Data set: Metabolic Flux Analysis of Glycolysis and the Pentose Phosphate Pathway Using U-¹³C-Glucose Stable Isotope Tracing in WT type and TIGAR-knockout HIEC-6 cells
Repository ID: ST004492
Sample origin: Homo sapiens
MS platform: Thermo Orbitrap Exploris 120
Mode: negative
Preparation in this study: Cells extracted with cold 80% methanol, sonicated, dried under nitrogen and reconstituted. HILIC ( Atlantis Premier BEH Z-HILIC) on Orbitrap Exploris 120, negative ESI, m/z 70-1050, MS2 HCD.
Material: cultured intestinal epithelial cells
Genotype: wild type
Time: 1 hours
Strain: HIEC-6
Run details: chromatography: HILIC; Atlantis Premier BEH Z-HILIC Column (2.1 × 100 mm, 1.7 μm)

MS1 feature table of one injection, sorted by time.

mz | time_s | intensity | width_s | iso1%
86.033 | 354 | 5.7e5 | 2 | -
111.009 | 354 | 4.4e5 | 2 | -
265.043 | 354 | 3.7e5 | 2 | -
180.842 | 354 | 2.2e5 | 8 | -
112.012 | 354 | 1.6e5 | 3 | -
85.029 | 354 | 1.5e6 | 2 | -
129.019 | 354 | 1.3e6 | 1 | -
175.016 | 354 | 2.3e5 | 2 | -
395.982 | 354 | 1.6e5 | 2 | -
296.057 | 355 | 1.9e5 | 2 | -
71.014 | 355 | 1.6e5 | 2 | -
216.847 | 355 | 1.5e5 | 7 | -
192.911 | 355 | 4.9e5 | 5 | -
216.850 | 355 | 2.7e5 | 1 | -
158.939 | 355 | 6.5e5 | 4 | -
132.900 | 356 | 2.9e5 | 7 | -
134.047 | 356 | 2.4e5 | 21 | -
137.892 | 356 | 2.4e5 | 8 | -
372.808 | 356 | 1.9e5 | 8 | 37
236.971 | 356 | 1.3e6 | 19 | -
192.911 | 356 | 5.6e5 | 1 | -
138.971 | 356 | 3.5e5 | 2 | -
94.981 | 356 | 1.9e5 | 2 | -
141.017 | 357 | 9.5e5 | 5 | -
176.895 | 357 | 6.4e5 | 4 | -
216.860 | 358 | 1.5e5 | 13 | -
117.929 | 358 | 1.1e6 | 1 | -
192.911 | 358 | 7.4e5 | 2 | -
114.934 | 358 | 5.0e5 | 1 | -
197.895 | 358 | 4.7e5 | 3 | -
176.895 | 358 | 7.5e5 | 2 | -
271.926 | 358 | 4.4e5 | 2 | 15
199.851 | 358 | 1.0e6 | 9 | -
289.033 | 358 | 2.3e5 | 2 | -
440.132 | 359 | 2.4e5 | 3 | 24
191.984 | 359 | 6.4e5 | 6 | -
189.052 | 359 | 2.4e5 | 2 | -
118.927 | 360 | 3.3e5 | 9 | -
402.995 | 360 | 2.2e5 | 5 | -
350.860 | 360 | 2.2e5 | 8 | 35
135.895 | 360 | 8.7e5 | 9 | -
180.842 | 360 | 2.3e5 | 3 | -
194.901 | 360 | 2.2e5 | 2 | -
273.883 | 360 | 5.3e5 | 13 | -
137.892 | 361 | 2.9e5 | 3 | -
274.880 | 361 | 2.4e5 | 13 | -
118.927 | 361 | 4.4e5 | 2 | -
238.969 | 361 | 2.0e5 | 26 | -
141.017 | 362 | 1.0e6 | 4 | -
176.895 | 362 | 1.1e6 | 5 | -
135.895 | 362 | 8.2e5 | 2 | -
132.900 | 362 | 4.0e5 | 5 | -
190.986 | 362 | 2.8e5 | 17 | -
115.004 | 362 | 2.3e5 | 7 | -
177.895 | 362 | 2.0e5 | 8 | -
114.949 | 362 | 1.9e5 | 7 | -
196.903 | 363 | 5.5e5 | 10 | -
242.080 | 363 | 3.9e5 | 5 | -
158.939 | 363 | 1.1e6 | 10 | -
135.895 | 363 | 8.8e5 | 2 | -
133.014 | 363 | 5.2e5 | 4 | 6
191.020 | 363 | 2.5e5 | 4 | -
117.929 | 364 | 1.7e6 | 11 | 9
192.911 | 364 | 1.3e6 | 9 | -
236.953 | 364 | 8.0e5 | 8 | -
536.069 | 364 | 4.7e5 | 2 | 20
177.903 | 364 | 3.8e5 | 5 | -
118.927 | 364 | 5.1e5 | 12 | -
304.979 | 364 | 3.9e5 | 9 | -
193.026 | 364 | 1.7e5 | 5 | -
176.895 | 364 | 1.2e6 | 4 | -
114.934 | 364 | 7.8e5 | 9 | -
177.903 | 364 | 3.9e5 | 4 | -
135.895 | 365 | 8.7e5 | 1 | -
168.989 | 365 | 3.2e5 | 7 | -
196.910 | 365 | 3.4e5 | 10 | -
196.904 | 365 | 3.1e5 | 9 | 21
96.960 | 365 | 2.1e5 | 3 | -
135.895 | 365 | 1.0e6 | 2 | -
132.900 | 365 | 4.2e5 | 3 | -
236.971 | 366 | 1.2e6 | 3 | -
265.043 | 366 | 6.4e5 | 3 | -
259.022 | 366 | 2.0e5 | 3 | -
199.851 | 366 | 6.9e5 | 2 | -
314.930 | 366 | 1.7e5 | 11 | -
191.984 | 367 | 6.9e5 | 15 | 8
96.970 | 367 | 1.5e6 | 4 | -
364.968 | 367 | 1.7e5 | 3 | -
218.852 | 368 | 1.7e6 | 4 | -
178.884 | 368 | 4.2e5 | 2 | -
256.862 | 368 | 1.9e5 | 3 | -
135.895 | 368 | 1.2e6 | 3 | 6
516.107 | 368 | 1.0e6 | 2 | 14
99.926 | 368 | 4.6e5 | 28 | -
372.808 | 368 | 4.2e5 | 2 | -
215.859 | 368 | 4.0e5 | 5 | -
168.989 | 368 | 3.7e5 | 3 | -
318.867 | 368 | 2.8e5 | 2 | -
180.842 | 368 | 2.7e5 | 8 | -
336.878 | 368 | 2.0e5 | 3 | 29
174.937 | 368 | 2.0e5 | 2 | -
292.837 | 368 | 1.6e6 | 2 | 17
179.883 | 368 | 1.1e6 | 1 | -
194.927 | 368 | 1.1e6 | 1 | -
197.885 | 368 | 8.3e5 | 2 | 13
314.785 | 368 | 5.3e5 | 2 | 23
98.956 | 368 | 4.8e5 | 2 | -
197.895 | 368 | 4.1e5 | 3 | 13
194.891 | 368 | 3.8e5 | 1 | -
198.881 | 368 | 3.5e5 | 1 | -
213.899 | 368 | 3.2e5 | 2 | -
404.904 | 368 | 3.0e5 | 2 | 21
198.884 | 368 | 2.3e5 | 1 | -
374.797 | 368 | 2.2e5 | 1 | 31
354.798 | 368 | 2.0e5 | 2 | 37
212.901 | 368 | 1.8e5 | 2 | -
236.817 | 368 | 1.8e5 | 2 | -
168.911 | 368 | 1.5e5 | 2 | -
199.851 | 368 | 1.5e6 | 4 | -
317.779 | 368 | 1.2e6 | 2 | 4
135.895 | 368 | 1.0e6 | 2 | 7
278.810 | 368 | 8.2e5 | 2 | 27
274.872 | 368 | 6.0e5 | 3 | -
132.900 | 368 | 5.5e5 | 6 | -
234.820 | 368 | 5.0e5 | 2 | -
178.884 | 368 | 4.7e5 | 1 | -
318.778 | 368 | 2.9e5 | 2 | 25
356.787 | 368 | 2.6e5 | 1 | -
297.829 | 368 | 2.1e5 | 3 | -
274.826 | 368 | 2.0e5 | 3 | -
376.746 | 368 | 1.6e5 | 2 | -
158.939 | 369 | 1.2e6 | 2 | -
218.942 | 369 | 3.9e5 | 6 | -
178.844 | 369 | 2.7e5 | 8 | -
200.851 | 369 | 4.1e5 | 4 | -
197.857 | 369 | 1.8e5 | 4 | -
200.859 | 369 | 1.6e5 | 4 | -
588.075 | 370 | 4.3e5 | 2 | 21
594.095 | 370 | 2.2e5 | 2 | -
368.077 | 370 | 1.6e5 | 2 | -
158.939 | 370 | 8.7e5 | 4 | -
114.934 | 370 | 7.6e5 | 4 | -
96.970 | 371 | 1.2e6 | 2 | -
192.911 | 371 | 1.1e6 | 5 | -
236.971 | 371 | 1.2e6 | 9 | -
194.913 | 371 | 1.7e5 | 2 | -
176.895 | 372 | 1.1e6 | 3 | -
180.842 | 373 | 1.8e5 | 3 | -
485.199 | 373 | 4.5e5 | 8 | 19
259.022 | 373 | 2.5e5 | 3 | -
96.970 | 374 | 9.9e5 | 1 | -
168.989 | 374 | 3.8e5 | 9 | -
275.089 | 375 | 7.0e5 | 2 | 12
176.895 | 375 | 8.6e5 | 3 | -
682.865 | 375 | 4.1e5 | 7 | -
661.881 | 375 | 1.7e5 | 4 | -
584.888 | 375 | 8.1e5 | 7 | 20
644.909 | 375 | 1.9e5 | 7 | -
375.014 | 375 | 1.8e5 | 2 | -
96.970 | 376 | 9.7e5 | 2 | -
304.979 | 376 | 5.2e5 | 10 | -
556.924 | 376 | 1.5e5 | 3 | -
197.895 | 376 | 1.1e6 | 2 | -
296.820 | 376 | 9.8e5 | 5 | 22
621.929 | 376 | 6.2e5 | 4 | 58
410.914 | 376 | 4.0e5 | 3 | -
563.406 | 376 | 3.4e5 | 4 | -
573.898 | 376 | 3.0e5 | 4 | 48
111.009 | 376 | 2.9e5 | 4 | -
516.973 | 376 | 2.9e5 | 4 | 50
275.872 | 376 | 2.4e5 | 4 | -
549.952 | 376 | 2.0e5 | 4 | -
605.913 | 376 | 2.0e5 | 3 | -
264.474 | 376 | 1.9e5 | 3 | -
816.405 | 376 | 1.9e5 | 3 | 43
546.431 | 376 | 1.6e5 | 3 | -
499.953 | 376 | 1.6e5 | 4 | -
179.884 | 376 | 1.5e5 | 3 | -
274.872 | 376 | 1.4e6 | 4 | -
178.884 | 376 | 1.3e6 | 4 | -
280.949 | 376 | 1.3e6 | 5 | 29
280.450 | 376 | 8.8e5 | 3 | 10
392.903 | 376 | 7.7e5 | 4 | 15
527.958 | 376 | 6.8e5 | 4 | 26
191.020 | 376 | 6.4e5 | 4 | 12
427.851 | 376 | 6.4e5 | 5 | -
545.431 | 376 | 5.1e5 | 3 | 57
194.901 | 376 | 4.4e5 | 3 | -
193.026 | 376 | 4.1e5 | 3 | -
256.862 | 376 | 3.9e5 | 4 | -
511.005 | 376 | 3.7e5 | 3 | -
426.854 | 376 | 3.1e5 | 4 | -
198.893 | 376 | 2.8e5 | 3 | -
565.900 | 376 | 2.3e5 | 4 | -
346.056 | 376 | 2.3e5 | 4 | -
266.909 | 376 | 2.0e5 | 6 | -
544.932 | 376 | 1.9e5 | 4 | -
426.022 | 376 | 1.6e6 | 4 | 12
158.939 | 376 | 1.3e6 | 11 | -
201.025 | 376 | 1.1e6 | 8 | 8
